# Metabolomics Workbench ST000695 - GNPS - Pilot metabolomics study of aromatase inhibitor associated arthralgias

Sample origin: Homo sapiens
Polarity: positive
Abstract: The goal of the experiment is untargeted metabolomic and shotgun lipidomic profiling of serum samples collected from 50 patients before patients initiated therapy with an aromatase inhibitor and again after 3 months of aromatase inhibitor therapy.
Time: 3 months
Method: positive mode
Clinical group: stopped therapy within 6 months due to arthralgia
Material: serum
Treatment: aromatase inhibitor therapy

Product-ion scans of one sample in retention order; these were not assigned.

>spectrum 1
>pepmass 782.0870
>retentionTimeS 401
184.074 / 100; 598.495 / 5; 722.479 / 9; 758.565 / 13; 759.569 / 22;
760.571 / 22; 761.580 / 17; 762.583 / 4; 772.582 / 8; 773.584 / 8;
774.598 / 5; 780.545 / 5
$$$$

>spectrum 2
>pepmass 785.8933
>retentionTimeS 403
125.000 / 6; 184.074 / 100; 185.077 / 37; 783.066 / 12
$$$$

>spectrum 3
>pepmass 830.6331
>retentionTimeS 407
184.074 / 12; 772.582 / 100; 830.633 / 20
$$$$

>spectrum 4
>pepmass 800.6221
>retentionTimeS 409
184.074 / 48; 185.076 / 7; 742.570 / 100; 772.580 / 9; 773.582 / 9
$$$$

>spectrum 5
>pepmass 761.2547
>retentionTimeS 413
125.001 / 5; 184.074 / 100; 185.077 / 8
$$$$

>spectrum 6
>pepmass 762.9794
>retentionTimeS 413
125.001 / 4; 184.074 / 100; 185.077 / 47; 186.078 / 20; 760.141 / 7
$$$$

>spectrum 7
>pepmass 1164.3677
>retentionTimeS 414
184.073 / 19; 734.567 / 15; 734.609 / 4; 758.564 / 10; 760.582 / 100;
761.582 / 65; 762.586 / 26; 771.602 / 7; 772.583 / 30; 772.631 / 4;
773.589 / 36; 774.602 / 5; 782.556 / 11; 783.568 / 9; 784.560 / 6;
784.596 / 7; 785.586 / 5; 786.588 / 7; 794.607 / 4; 806.573 / 4;
807.561 / 6; 808.575 / 12; 809.579 / 4; 810.616 / 5; 834.601 / 17;
1164.357 / 34
$$$$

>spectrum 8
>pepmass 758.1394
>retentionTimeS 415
184.073 / 100
$$$$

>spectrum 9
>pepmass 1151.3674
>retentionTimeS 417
184.074 / 10; 723.494 / 8; 748.557 / 5; 748.590 / 6; 760.580 / 100;
761.584 / 17; 762.581 / 6; 782.560 / 80; 783.556 / 6; 784.584 / 5;
1151.367 / 10
$$$$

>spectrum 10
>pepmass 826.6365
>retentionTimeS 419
184.073 / 27; 768.588 / 100
$$$$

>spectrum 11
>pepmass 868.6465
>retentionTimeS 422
184.074 / 10; 810.600 / 100; 868.649 / 14
$$$$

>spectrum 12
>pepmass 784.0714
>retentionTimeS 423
184.074 / 100; 760.591 / 4; 761.581 / 4; 762.590 / 6
$$$$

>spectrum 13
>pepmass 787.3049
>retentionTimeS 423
125.000 / 6; 184.073 / 100; 185.076 / 9
$$$$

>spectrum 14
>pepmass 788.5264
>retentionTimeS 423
184.073 / 100; 185.076 / 44; 186.078 / 17; 786.073 / 8
$$$$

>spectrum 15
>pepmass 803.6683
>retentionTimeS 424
184.073 / 26; 662.545 / 1; 745.604 / 2; 786.596 / 21; 787.605 / 1;
801.094 / 2; 803.659 / 100
$$$$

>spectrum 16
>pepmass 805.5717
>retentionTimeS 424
184.074 / 6; 185.076 / 1; 443.255 / 1; 502.254 / 1; 502.331 / 7;
504.308 / 1; 504.344 / 1; 506.288 / 1; 506.359 / 7; 521.296 / 1;
603.542 / 4; 622.546 / 1; 663.444 / 5; 664.272 / 1; 665.450 / 1;
746.542 / 1; 760.573 / 3; 765.454 / 1; 765.479 / 1; 782.554 / 1;
782.580 / 1; 786.594 / 11; 787.587 / 3; 788.596 / 1; 789.574 / 1;
802.986 / 1; 805.572 / 100
$$$$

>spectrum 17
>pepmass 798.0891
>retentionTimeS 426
184.073 / 65; 185.077 / 5; 625.513 / 8; 626.513 / 7; 749.509 / 15;
750.506 / 11; 786.593 / 100; 787.599 / 76; 788.603 / 8; 798.089 / 19
$$$$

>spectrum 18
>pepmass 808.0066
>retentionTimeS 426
184.074 / 48; 786.596 / 100; 787.599 / 93; 788.600 / 18
$$$$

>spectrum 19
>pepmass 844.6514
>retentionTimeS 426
184.074 / 11; 786.599 / 100; 844.651 / 14
$$$$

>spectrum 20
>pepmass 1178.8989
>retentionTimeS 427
184.073 / 10; 760.581 / 15; 761.589 / 9; 784.582 / 8; 786.598 / 100;
787.603 / 23; 810.597 / 17; 811.596 / 7; 1178.887 / 5
$$$$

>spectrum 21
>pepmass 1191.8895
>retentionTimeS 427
184.074 / 8; 786.595 / 100; 787.599 / 53; 788.609 / 4; 808.580 / 7;
809.582 / 10; 810.598 / 48; 811.602 / 23; 1191.887 / 13
$$$$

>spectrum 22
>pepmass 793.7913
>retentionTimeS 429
184.074 / 91; 185.077 / 12; 610.543 / 8; 651.536 / 6; 652.534 / 100;
734.519 / 15; 734.559 / 10; 735.574 / 14; 758.559 / 13; 758.600 / 5;
759.562 / 17; 760.570 / 13; 760.599 / 8; 775.602 / 5; 782.570 / 29;
783.580 / 32; 783.632 / 7; 784.579 / 10; 786.597 / 54; 787.612 / 32;
788.597 / 6
$$$$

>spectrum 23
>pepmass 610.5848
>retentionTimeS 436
59.063 / 17; 264.269 / 2; 283.264 / 1; 311.256 / 1; 312.260 / 2;
313.267 / 2; 337.276 / 1; 338.275 / 2; 339.282 / 1; 355.064 / 1;
534.524 / 4; 574.485 / 1; 575.493 / 19; 593.507 / 2; 610.585 / 100
$$$$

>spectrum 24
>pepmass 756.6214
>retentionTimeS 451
184.073 / 23; 236.238 / 22; 264.268 / 6; 364.288 / 4; 546.552 / 4;
558.562 / 14; 576.568 / 42; 594.573 / 9; 615.562 / 37; 697.491 / 6;
738.622 / 100
$$$$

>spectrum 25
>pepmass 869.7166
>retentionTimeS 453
184.074 / 14; 811.664 / 100; 869.714 / 14
$$$$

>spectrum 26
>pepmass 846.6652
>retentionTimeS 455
184.074 / 10; 788.614 / 100; 846.660 / 22
$$$$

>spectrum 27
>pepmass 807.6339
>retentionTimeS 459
184.074 / 7; 624.567 / 10; 665.463 / 1; 748.559 / 20; 788.602 / 2;
807.629 / 100
$$$$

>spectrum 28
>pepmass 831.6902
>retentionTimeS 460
184.074 / 30; 773.646 / 53; 831.691 / 100
$$$$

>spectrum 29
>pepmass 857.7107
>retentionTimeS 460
184.074 / 18; 195.036 / 24; 799.662 / 100
$$$$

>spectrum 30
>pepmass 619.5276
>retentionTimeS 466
337.274 / 8; 339.285 / 7; 447.419 / 4; 527.482 / 11; 535.473 / 1;
545.498 / 7; 601.516 / 35; 601.555 / 4; 601.576 / 8; 619.525 / 100
$$$$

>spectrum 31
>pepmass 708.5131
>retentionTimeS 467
495.263 / 15; 551.314 / 6; 551.329 / 14; 607.390 / 28; 663.454 / 60;
667.233 / 22; 667.271 / 5; 708.503 / 100
$$$$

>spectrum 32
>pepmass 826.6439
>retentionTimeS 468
184.074 / 96; 185.077 / 10; 264.268 / 13; 616.604 / 6; 628.602 / 30;
646.611 / 32; 767.484 / 7; 808.661 / 100
$$$$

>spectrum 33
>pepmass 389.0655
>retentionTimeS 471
116.969 / 25; 134.978 / 4; 195.036 / 100; 371.054 / 22; 389.065 / 6
$$$$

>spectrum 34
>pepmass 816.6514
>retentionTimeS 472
184.074 / 100; 185.077 / 29; 186.078 / 18; 758.566 / 84; 798.680 / 4
$$$$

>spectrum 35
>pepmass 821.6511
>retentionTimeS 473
184.074 / 3; 638.578 / 8; 762.576 / 19; 763.602 / 18; 821.646 / 100
$$$$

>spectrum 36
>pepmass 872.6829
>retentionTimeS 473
184.074 / 14; 813.680 / 6; 814.682 / 100
$$$$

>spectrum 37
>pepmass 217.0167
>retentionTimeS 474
101.063 / 3; 111.043 / 7; 133.972 / 4; 155.072 / 15; 173.091 / 7;
175.987 / 2; 217.019 / 100
$$$$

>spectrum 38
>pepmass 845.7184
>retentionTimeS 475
184.074 / 17; 787.594 / 5; 787.668 / 100; 845.716 / 17
$$$$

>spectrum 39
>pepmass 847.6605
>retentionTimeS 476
184.074 / 13; 788.669 / 7; 789.652 / 100; 847.657 / 24
$$$$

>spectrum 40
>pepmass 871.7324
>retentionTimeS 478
184.074 / 16; 813.684 / 100; 871.735 / 15
$$$$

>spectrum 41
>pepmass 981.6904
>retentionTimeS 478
184.074 / 11; 787.666 / 100; 981.693 / 22
$$$$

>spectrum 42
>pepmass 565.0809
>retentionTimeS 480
195.036 / 23; 310.995 / 4; 329.007 / 11; 353.046 / 5; 371.054 / 100;
565.078 / 10
$$$$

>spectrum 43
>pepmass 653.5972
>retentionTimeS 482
59.063 / 100; 313.271 / 16; 339.297 / 5; 556.443 / 5; 635.614 / 7
$$$$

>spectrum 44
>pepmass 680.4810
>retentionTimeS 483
439.192 / 6; 439.209 / 5; 495.262 / 24; 551.326 / 25; 607.385 / 22;
607.415 / 6; 663.450 / 100
$$$$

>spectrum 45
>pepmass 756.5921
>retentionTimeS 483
184.071 / 6; 335.334 / 3; 337.276 / 26; 420.320 / 19; 549.472 / 2;
615.575 / 12; 615.601 / 2; 697.516 / 2; 756.584 / 100
$$$$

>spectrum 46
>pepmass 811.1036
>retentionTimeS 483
184.072 / 17; 262.253 / 12; 264.271 / 22; 612.607 / 11; 616.569 / 8;
627.583 / 29; 630.618 / 40; 648.627 / 9; 750.580 / 9; 751.542 / 10;
751.568 / 17; 751.589 / 14; 792.625 / 8; 792.666 / 100; 808.068 / 10;
808.600 / 4; 811.112 / 4
$$$$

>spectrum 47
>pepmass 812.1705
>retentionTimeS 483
124.999 / 7; 184.073 / 100; 185.079 / 4; 262.254 / 9; 263.255 / 6;
264.267 / 5; 265.267 / 5; 613.616 / 8; 626.559 / 7; 627.585 / 6;
628.582 / 13; 631.615 / 21; 653.591 / 8; 750.556 / 6; 750.583 / 9;
751.578 / 10; 752.584 / 19; 776.592 / 13; 787.664 / 33; 788.650 / 15;
788.679 / 13; 793.659 / 33; 793.686 / 18; 809.646 / 43; 810.585 / 5;
810.642 / 33
$$$$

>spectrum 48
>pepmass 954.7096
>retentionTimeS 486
184.074 / 9; 760.583 / 100; 954.703 / 60
$$$$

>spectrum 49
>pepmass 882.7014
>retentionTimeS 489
184.074 / 10; 824.649 / 100; 882.703 / 27
$$$$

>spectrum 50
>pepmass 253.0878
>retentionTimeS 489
59.064 / 38; 116.969 / 53; 134.980 / 6; 195.037 / 100
$$$$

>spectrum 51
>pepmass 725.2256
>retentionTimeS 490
59.062 / 16; 341.019 / 6; 451.347 / 2; 603.021 / 3; 621.039 / 9;
621.051 / 6; 643.518 / 25; 725.227 / 100
$$$$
